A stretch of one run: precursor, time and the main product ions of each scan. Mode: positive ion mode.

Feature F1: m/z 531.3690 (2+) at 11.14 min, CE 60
[
(79.0549,159)
(81.0706,261)
(83.0498,93)
(83.0862,170)
(87.0447,313)
(89.0603,488)
(93.0705,139)
(95.0497,61)
(95.0861,182)
(97.1017,70)
(99.0446,229)
(109.1017,77)
(111.0444,94)
(133.0862,209)
(135.1169,59)
(155.0706,56)
(309.2787,1000)
(310.2817,195)
]

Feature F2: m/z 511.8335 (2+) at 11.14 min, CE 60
[
(73.0292,134)
(79.0551,214)
(81.0705,360)
(83.0861,207)
(89.0603,354)
(93.0704,188)
(95.0860,285)
(97.1018,116)
(99.0445,177)
(309.2789,940)
(310.2806,162)
(697.3609,1000)
(698.3635,314)
(741.3843,536)
(742.3852,143)
(829.5245,201)
(873.5576,166)
(1005.6353,253)
]

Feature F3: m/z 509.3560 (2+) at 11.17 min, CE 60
[
(79.0550,215)
(81.0707,305)
(83.0498,67)
(83.0862,203)
(87.0447,275)
(89.0603,466)
(91.0546,75)
(92.3028,169)
(93.0705,138)
(95.0862,274)
(97.1020,122)
(99.0444,265)
(109.1015,68)
(111.0443,122)
(133.0857,292)
(309.2790,1000)
(310.2818,183)
(468.3213,184)
]

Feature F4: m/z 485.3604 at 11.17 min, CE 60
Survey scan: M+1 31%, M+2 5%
[
(53.9267,14)
(53.9290,30)
(70.9824,13)
(485.3609,1000)
]

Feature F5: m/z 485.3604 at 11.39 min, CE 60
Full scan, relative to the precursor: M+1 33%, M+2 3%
[
(53.9268,18)
(53.9290,30)
(59.0500,28)
(67.0548,18)
(87.0447,37)
(132.8475,21)
(155.9629,20)
(188.8887,20)
(219.1125,20)
(319.9545,23)
(345.6724,22)
(485.3599,1000)
]

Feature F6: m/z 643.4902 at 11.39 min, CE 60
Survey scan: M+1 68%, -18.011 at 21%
[
(63.0338,30)
(80.9540,31)
(81.0705,48)
(95.0863,73)
(258.1530,33)
(351.2146,40)
(365.2290,57)
(512.6100,36)
(643.4887,1000)
]

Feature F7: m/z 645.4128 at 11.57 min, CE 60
[
(57.0708,657)
(58.9332,373)
(73.0292,661)
(89.0603,818)
(91.0546,476)
(143.8821,460)
(255.7974,454)
(327.2310,828)
(493.2949,1000)
(533.1027,556)
(591.5001,506)
]

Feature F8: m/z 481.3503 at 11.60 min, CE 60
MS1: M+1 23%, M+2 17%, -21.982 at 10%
[
(67.0551,16)
(80.8890,6)
(81.0706,9)
(94.0752,6)
(189.0791,8)
(191.1040,12)
(329.2454,15)
(354.1530,8)
(481.3508,1000)
]

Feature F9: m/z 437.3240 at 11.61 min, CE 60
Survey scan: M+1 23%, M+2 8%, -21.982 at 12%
[
(67.0551,11)
(69.0706,9)
(70.0661,14)
(75.8942,9)
(81.0707,10)
(312.8306,9)
(437.3239,1000)
]

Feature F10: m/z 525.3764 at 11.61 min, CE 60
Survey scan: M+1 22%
[
(62.9643,8)
(70.0578,7)
(200.1929,8)
(475.7853,8)
(525.3765,1000)
]

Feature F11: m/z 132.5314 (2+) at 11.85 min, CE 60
[
(59.9311,71)
(88.0049,145)
(89.0026,1000)
(89.5036,68)
(90.0013,70)
(97.0101,136)
(97.5121,77)
(98.0078,912)
(98.5090,68)
(99.0064,63)
(99.5127,55)
(100.5105,348)
(107.0131,89)
(109.5157,124)
(115.9645,138)
(117.9599,713)
(118.9679,232)
(135.9703,229)
]

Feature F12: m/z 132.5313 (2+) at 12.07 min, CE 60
[
(59.9311,91)
(88.0049,158)
(88.5067,53)
(89.0026,1000)
(89.5032,63)
(97.0101,147)
(97.5120,83)
(98.0078,976)
(98.5086,57)
(99.0063,69)
(100.5105,419)
(107.0129,88)
(109.5157,141)
(115.9645,157)
(117.9599,814)
(118.9678,270)
(135.9702,242)
(140.9757,57)
]

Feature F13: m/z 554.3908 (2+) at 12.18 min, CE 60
[
(79.0557,57)
(79.3033,50)
(81.0706,121)
(87.0447,245)
(89.0602,328)
(92.3034,274)
(95.0860,93)
(99.0444,89)
(102.1452,44)
(130.1591,1000)
(133.0863,114)
(140.0130,53)
(253.7906,56)
(311.2943,968)
(312.2986,100)
(331.2474,60)
(641.2775,67)
]

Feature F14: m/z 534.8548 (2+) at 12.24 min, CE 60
[
(77.9001,431)
(81.0707,551)
(81.7644,490)
(82.0664,481)
(86.8989,434)
(92.3017,1000)
(92.3067,983)
(93.0701,522)
(119.6540,476)
(159.6860,466)
(909.6262,531)
]

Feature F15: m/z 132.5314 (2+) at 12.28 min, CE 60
[
(59.9312,80)
(88.0049,147)
(88.5065,62)
(89.0026,996)
(89.5034,71)
(90.0013,60)
(97.0102,138)
(97.5122,76)
(98.0079,1000)
(98.5087,85)
(99.0063,52)
(100.5105,370)
(107.0129,74)
(109.5156,136)
(115.9644,141)
(117.9599,734)
(118.9679,230)
(135.9704,216)
]

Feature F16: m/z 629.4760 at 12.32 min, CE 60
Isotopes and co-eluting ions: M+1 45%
[
(67.0550,68)
(73.0477,58)
(83.9759,64)
(91.0579,136)
(146.8728,53)
(157.8604,61)
(225.0437,72)
(228.0213,69)
(266.9973,80)
(331.7115,63)
(366.8710,61)
(440.1830,59)
(531.3759,67)
(611.4669,95)
(629.4725,1000)
]

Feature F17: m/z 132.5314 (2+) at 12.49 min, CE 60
[
(59.9311,85)
(88.0049,148)
(89.0026,1000)
(89.5034,73)
(90.0012,64)
(97.0101,130)
(97.5124,63)
(98.0078,948)
(98.5091,78)
(99.0063,60)
(100.5105,401)
(107.0130,87)
(109.5157,115)
(112.0183,63)
(115.9644,141)
(117.9598,754)
(118.9678,237)
(135.9703,232)
]

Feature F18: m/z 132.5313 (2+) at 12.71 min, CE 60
[
(59.9311,89)
(73.0292,60)
(88.0049,126)
(88.5073,57)
(89.0026,938)
(89.5037,60)
(97.0101,126)
(97.5124,57)
(98.0078,1000)
(98.5091,61)
(99.0067,67)
(100.5105,362)
(107.0130,70)
(109.5158,135)
(115.9645,138)
(117.9599,782)
(118.9678,239)
(135.9702,249)
]

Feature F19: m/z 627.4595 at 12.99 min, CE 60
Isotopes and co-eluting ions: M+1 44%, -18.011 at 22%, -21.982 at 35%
[
(65.9724,83)
(90.1021,118)
(304.8191,120)
(463.1748,114)
(627.4554,1000)
]

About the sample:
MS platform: Thermo Q Exactive Orbitrap
Preparation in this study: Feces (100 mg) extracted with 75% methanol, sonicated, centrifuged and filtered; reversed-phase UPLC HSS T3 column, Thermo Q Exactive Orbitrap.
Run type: pooled QC
This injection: chromatography: Reversed phase; ACQUITY UPLC HSS T3 (100 x 2.1mm, 1.8um); material: Feces; duration: 2 weeks
Dataset: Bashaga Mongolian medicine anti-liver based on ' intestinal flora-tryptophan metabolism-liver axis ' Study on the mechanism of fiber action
